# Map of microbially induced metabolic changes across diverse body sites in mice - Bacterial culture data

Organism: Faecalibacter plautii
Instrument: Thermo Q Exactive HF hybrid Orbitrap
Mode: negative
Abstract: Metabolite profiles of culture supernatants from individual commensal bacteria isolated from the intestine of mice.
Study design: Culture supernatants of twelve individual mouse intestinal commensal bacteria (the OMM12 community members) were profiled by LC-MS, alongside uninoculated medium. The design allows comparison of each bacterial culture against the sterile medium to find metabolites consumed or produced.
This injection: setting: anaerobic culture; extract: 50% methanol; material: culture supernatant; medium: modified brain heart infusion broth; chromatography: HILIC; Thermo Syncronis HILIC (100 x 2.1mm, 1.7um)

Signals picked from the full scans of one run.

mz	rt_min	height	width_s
210.087	3.90	2.0e5	10
135.970	3.91	2.9e5	18
57.975	3.92	2.3e6	12
157.900	3.95	1.0e6	24
264.828	3.95	5.8e5	3
287.835	3.95	4.0e5	3
241.822	3.95	4.0e5	7
158.900	3.95	1.2e5	10
199.880	3.95	1.2e5	4
178.880	3.96	1.2e6	10
192.033	3.97	1.0e6	6
218.816	3.97	2.4e5	16
172.061	3.99	1.8e5	6
316.738	4.04	1.4e5	13
249.087	4.05	1.2e5	8
274.118	4.05	1.1e5	8
216.050	4.06	5.7e5	8
164.071	4.06	2.5e5	6
207.077	4.06	2.3e5	6
247.809	4.07	1.5e5	19
119.976	4.11	2.6e5	6
241.082	4.12	3.2e5	6
115.003	4.13	7.5e5	6
354.202	4.13	2.1e5	10
222.076	4.14	2.7e5	5
57.975	4.20	1.9e6	7
211.071	4.20	3.6e5	8
185.056	4.21	1.5e6	8
57.975	4.24	2.1e6	4
178.880	4.24	8.4e5	17
157.900	4.24	6.7e5	15
287.835	4.24	4.9e5	5
264.828	4.25	7.0e5	7
241.822	4.25	4.7e5	11
199.880	4.25	1.5e5	8
351.092	4.25	1.2e5	7
340.186	4.26	2.8e5	10
148.062	4.27	1.1e5	6
218.816	4.28	3.1e5	20
129.055	4.32	3.7e5	10
155.873	4.34	1.2e5	10
229.082	4.38	1.8e6	7
119.976	4.39	2.6e5	10
171.946	4.42	1.8e5	65
225.062	4.42	1.6e5	6
201.957	4.42	1.2e5	24
135.031	4.43	1.9e7	6
192.033	4.43	1.5e6	5
203.018	4.43	2.3e5	7
187.041	4.43	2.2e5	11
316.897	4.43	1.5e5	5
114.056	4.43	1.1e5	5
136.028	4.45	2.7e5	6
92.025	4.45	2.4e5	6
326.171	4.47	8.3e5	5
241.118	4.48	2.2e6	5
409.244	4.48	1.3e5	9
276.098	4.49	1.5e5	6
194.102	4.52	1.7e5	17
190.928	4.54	3.0e5	38
146.938	4.54	2.6e5	39
218.816	4.54	1.5e5	10
220.813	4.54	1.5e5	9
170.056	4.55	1.8e5	8
214.082	4.55	1.2e5	8
241.082	4.57	1.4e5	6
291.097	4.58	1.9e5	5
483.244	4.60	3.6e5	3
309.105	4.60	2.1e5	5
277.095	4.60	1.3e5	5
241.118	4.61	6.5e6	5
326.134	4.61	3.4e5	5
304.114	4.61	3.4e5	5
160.061	4.61	1.1e5	9
197.807	4.64	8.3e5	11
195.810	4.64	6.7e5	11
199.804	4.64	3.9e5	11
128.062	4.66	2.2e5	2
370.160	4.66	2.1e5	4
150.017	4.66	1.6e5	17
110.957	4.66	1.1e5	7
84.009	4.67	9.3e5	5
128.008	4.67	2.7e5	2
129.019	4.67	1.8e5	4
469.228	4.68	1.8e5	4
165.018	4.68	1.7e5	9
246.058	4.68	1.6e5	7
282.978	4.68	1.6e5	7
295.032	4.68	1.4e5	10
440.038	4.69	1.4e5	8
280.062	4.69	1.3e5	10
183.113	4.69	1.3e5	5
406.127	4.69	1.3e5	2
128.035	4.70	6.3e7	9
227.103	4.70	9.8e6	5
61.988	4.70	4.1e6	13
356.145	4.70	2.6e6	5
455.213	4.70	2.4e6	5
257.077	4.70	2.1e6	7
290.098	4.70	6.1e5	5
378.126	4.70	4.1e5	6
312.119	4.70	2.3e5	5
129.032	4.70	1.8e5	9
327.027	4.70	1.5e5	7
268.962	4.70	1.5e5	10
312.080	4.70	1.3e5	5
318.736	4.70	1.1e5	12
178.017	4.71	6.0e5	5
119.976	4.71	1.8e5	12
84.009	4.73	9.9e5	16
231.930	4.73	8.0e5	11
227.959	4.73	5.7e5	10
128.062	4.73	3.5e5	4
128.008	4.73	3.2e5	5
213.051	4.73	1.5e5	9
279.058	4.74	1.3e6	10
115.003	4.74	3.4e5	14
316.737	4.74	2.4e5	18
471.265	4.74	1.9e5	7
187.941	4.74	1.8e5	10
128.062	4.75	3.2e5	2
277.082	4.75	1.7e5	4
357.001	4.75	1.2e5	11
213.012	4.76	3.2e5	15
135.970	4.76	2.4e5	15
128.008	4.76	2.0e5	8
134.047	4.77	1.0e6	5
105.989	4.77	2.0e5	86
116.928	4.78	7.3e5	120
126.905	4.78	6.6e5	20
407.165	4.78	4.1e5	5
413.140	4.78	2.0e5	12
308.097	4.79	6.9e6	7
333.998	4.79	4.0e5	8
277.072	4.79	2.1e5	9
288.875	4.79	2.1e5	21
425.239	4.79	1.3e5	5
196.022	4.80	7.0e5	19
367.104	4.80	3.1e5	6
185.993	4.80	1.2e5	18
128.062	4.82	1.4e5	4
179.055	4.83	3.8e6	11
225.061	4.83	2.5e6	11
215.032	4.83	1.3e6	10
242.051	4.83	6.0e5	9
264.071	4.83	5.4e5	10
161.045	4.83	5.0e5	12
71.014	4.83	4.1e5	6
119.034	4.83	4.0e5	11
59.013	4.83	2.6e5	9
290.872	4.83	2.1e5	21
312.155	4.90	4.0e5	8
215.066	4.92	8.4e5	7
197.807	4.93	4.4e5	14
195.810	4.93	3.3e5	14
171.040	4.94	3.4e5	6
188.056	4.96	2.4e5	6
115.920	4.98	2.8e5	25
146.045	4.99	1.7e5	8
312.155	5.01	4.3e5	5
257.077	5.03	4.2e5	5
290.113	5.06	3.2e5	4
181.071	5.06	2.2e5	9
298.139	5.07	2.7e5	6
200.067	5.09	1.8e5	6
170.056	5.09	1.3e5	6
157.871	5.11	1.7e5	9
184.072	5.11	1.2e5	5
275.103	5.15	2.1e6	4
190.017	5.15	2.4e5	6
343.090	5.15	1.1e5	4
455.165	5.17	2.4e5	4
494.260	5.18	1.1e6	5
260.022	5.18	2.1e5	4
179.055	5.20	5.9e6	9
259.075	5.20	5.0e6	4
225.061	5.20	4.0e6	9
269.087	5.20	9.2e5	9
439.137	5.20	7.7e5	4
119.034	5.20	6.8e5	8
143.034	5.20	5.3e5	9
180.059	5.20	3.8e5	8
132.867	5.20	3.8e5	27
224.802	5.20	3.5e5	22
134.864	5.20	2.3e5	26
327.062	5.20	2.3e5	5
519.157	5.20	2.0e5	3
134.865	5.20	1.6e5	21
257.113	5.20	1.6e5	4
226.801	5.20	1.2e5	18
161.045	5.21	8.0e5	9
113.024	5.21	7.4e5	9
71.014	5.21	5.7e5	9
149.045	5.21	1.1e5	7
101.024	5.22	7.9e5	10
59.013	5.22	4.1e5	8
131.034	5.22	1.7e5	9
87.008	5.22	1.5e5	11
215.032	5.23	1.7e6	7
264.071	5.23	4.3e5	9
242.051	5.23	1.7e5	7
84.009	5.24	4.5e5	13
342.165	5.26	1.1e5	5
242.077	5.28	5.8e5	9
298.139	5.28	3.1e5	5
173.008	5.30	4.4e6	5
129.019	5.30	1.7e6	5
85.029	5.30	7.5e5	5
111.008	5.30	4.1e5	5
231.097	5.30	1.2e5	7
146.923	5.32	1.8e5	62
181.071	5.34	4.4e6	9
227.076	5.34	5.7e5	10
217.047	5.34	4.6e5	9
182.074	5.34	2.8e5	9
157.871	5.35	2.2e5	25
271.102	5.36	1.7e5	8
178.880	5.38	7.1e5	6
266.087	5.39	4.4e5	6
112.051	5.40	1.7e5	4
214.082	5.41	3.8e5	5
184.072	5.41	1.6e5	5
273.108	5.41	1.1e5	4
395.192	5.42	6.9e5	5
91.003	5.42	4.0e5	137
381.150	5.42	2.1e5	5
199.072	5.44	1.0e7	5
314.113	5.44	9.7e5	4
399.150	5.44	8.1e5	4
267.059	5.44	5.6e5	6
284.087	5.44	2.0e5	6
155.082	5.44	1.1e5	5
201.051	5.46	4.1e5	7
379.134	5.46	1.7e5	5
270.750	5.48	1.7e5	6
176.817	5.48	1.6e5	7
278.997	5.48	1.5e5	4
80.916	5.49	3.8e5	6
78.919	5.49	3.6e5	6
178.815	5.49	2.0e5	6
222.764	5.49	1.6e5	4
224.762	5.49	1.3e5	4
268.752	5.49	1.1e5	6
243.061	5.50	6.2e5	6
201.821	5.50	3.2e5	7
199.823	5.50	2.2e5	7
351.092	5.53	3.3e5	6
192.928	5.54	1.8e5	52
222.043	5.54	1.4e5	5
256.093	5.55	3.2e5	4
243.170	5.56	6.0e5	4
214.082	5.58	6.6e5	5
184.072	5.58	2.7e5	5
298.139	5.58	1.8e5	4
167.020	5.61	1.7e5	5
370.160	5.63	4.6e5	4
126.935	5.64	1.7e5	5
284.124	5.66	2.1e5	4
190.017	5.67	1.1e5	5
173.056	5.70	1.4e5	7
181.071	5.71	3.3e6	12
155.874	5.71	1.2e6	31
330.103	5.71	9.3e5	75
157.871	5.71	8.9e5	13
178.880	5.71	8.3e5	27
266.087	5.71	5.5e5	16
227.076	5.71	4.8e5	11
217.047	5.71	3.1e5	16
182.074	5.71	2.1e5	12
159.869	5.71	1.9e5	28
84.009	5.72	3.0e5	35
328.150	5.72	1.2e5	5
271.102	5.75	2.5e5	10
411.233	5.80	1.8e5	4
229.155	5.81	3.2e6	4
297.142	5.81	2.3e5	4
342.165	5.81	1.6e5	4
356.181	5.82	1.5e5	6
291.097	5.84	5.8e5	4
416.129	5.85	2.3e5	7
370.160	5.86	4.0e5	4
132.867	5.86	2.7e5	34
134.864	5.86	1.7e5	34
134.865	5.86	1.2e5	32
328.150	5.87	8.1e5	4
270.108	5.87	1.3e5	4
241.093	5.90	1.6e5	5
192.928	5.92	1.4e5	3
116.928	5.92	1.1e5	11
157.871	5.94	4.7e5	10
612.286	5.95	1.3e5	3
249.135	5.96	7.3e5	5
91.003	5.96	3.8e5	5
441.197	6.01	2.3e5	5
102.948	6.01	1.9e5	13
326.207	6.02	2.3e5	7
443.177	6.02	1.9e5	5
146.938	6.06	1.0e6	28
102.948	6.06	1.9e5	14
453.197	6.07	1.5e6	4
475.179	6.07	2.0e5	4
227.139	6.10	1.1e6	4
356.145	6.11	2.6e5	5
190.928	6.15	1.5e6	48
168.066	6.18	6.4e5	16
306.156	6.18	1.3e5	4
215.139	6.20	5.3e5	4
185.045	6.20	3.1e5	6
185.056	6.21	2.3e5	5
328.150	6.22	1.7e5	5
261.127	6.23	1.2e5	5
258.915	6.25	3.1e5	32
157.011	6.25	3.0e5	71
157.871	6.25	2.6e5	21
113.007	6.27	1.3e5	5
112.963	6.32	1.5e5	3
249.807	6.33	1.9e5	27
326.902	6.34	3.5e5	27
112.963	6.36	2.0e5	3
113.007	6.36	1.7e5	4
181.976	6.36	1.1e5	22
233.103	6.37	1.5e6	6
354.008	6.37	2.2e5	6
248.959	6.38	6.7e6	21
384.934	6.38	2.5e6	15
452.921	6.38	1.7e6	12
656.882	6.38	2.9e5	9
724.870	6.38	1.3e5	8
112.985	6.39	3.3e7	24
316.946	6.39	4.7e6	16
180.972	6.39	4.0e6	23
113.988	6.39	7.1e5	24
588.895	6.39	6.5e5	10
394.889	6.39	5.0e5	23
604.869	6.39	4.3e5	14
462.876	6.39	1.4e5	23
489.270	6.39	1.1e5	7
740.844	6.39	1.1e5	12
520.908	6.40	9.8e5	11
672.856	6.40	2.3e5	12
332.920	6.41	1.1e6	23
400.907	6.41	8.8e5	22
468.894	6.41	8.4e5	19
536.882	6.41	6.4e5	19
247.809	6.42	4.3e5	28
113.008	6.42	1.9e5	5
552.856	6.43	1.7e5	21
620.843	6.45	1.3e5	19
264.933	6.48	9.4e5	24
113.007	6.48	1.2e5	3
484.868	6.49	1.9e5	22
416.881	6.49	1.8e5	23
229.082	6.51	4.3e5	5
297.069	6.52	1.8e5	5
113.007	6.52	1.7e5	6
112.963	6.55	1.7e5	3
225.061	6.58	2.8e5	7
112.963	6.59	1.6e5	4
102.948	6.59	1.1e5	11
128.959	6.60	1.4e6	31
91.003	6.60	4.6e5	74
348.894	6.60	1.8e5	24
398.090	6.60	1.7e5	31
213.123	6.61	1.6e5	6
113.008	6.61	1.4e5	6
112.963	6.61	1.3e5	4
196.946	6.62	2.3e5	25
155.873	6.63	7.6e5	13
157.872	6.63	3.2e5	13
157.870	6.63	2.0e5	13
113.007	6.63	1.4e5	2
238.931	6.64	7.3e5	2
306.918	6.64	4.5e5	2
266.088	6.64	3.9e5	2
240.928	6.64	2.0e5	2
322.892	6.64	1.9e5	2
374.905	6.64	1.6e5	2
254.904	6.64	1.6e5	2
224.802	6.64	1.4e5	10
308.915	6.64	1.4e5	2
118.930	6.65	2.4e5	17
180.899	6.65	2.2e5	19
261.123	6.65	1.4e5	6
207.836	6.66	2.8e5	8
205.839	6.66	2.6e5	8
181.837	6.66	1.1e5	4
197.807	6.67	6.9e6	7
195.810	6.67	5.4e6	6
201.801	6.67	7.4e5	5
282.776	6.67	3.9e5	9
193.815	6.67	3.3e5	5
342.732	6.67	2.5e5	8
168.857	6.67	2.2e5	8
344.729	6.67	2.0e5	8
324.761	6.67	2.0e5	10
402.687	6.67	1.3e5	8
400.690	6.67	1.3e5	8
330.752	6.67	1.1e5	10
212.838	6.68	3.6e5	10
340.735	6.68	1.3e5	8
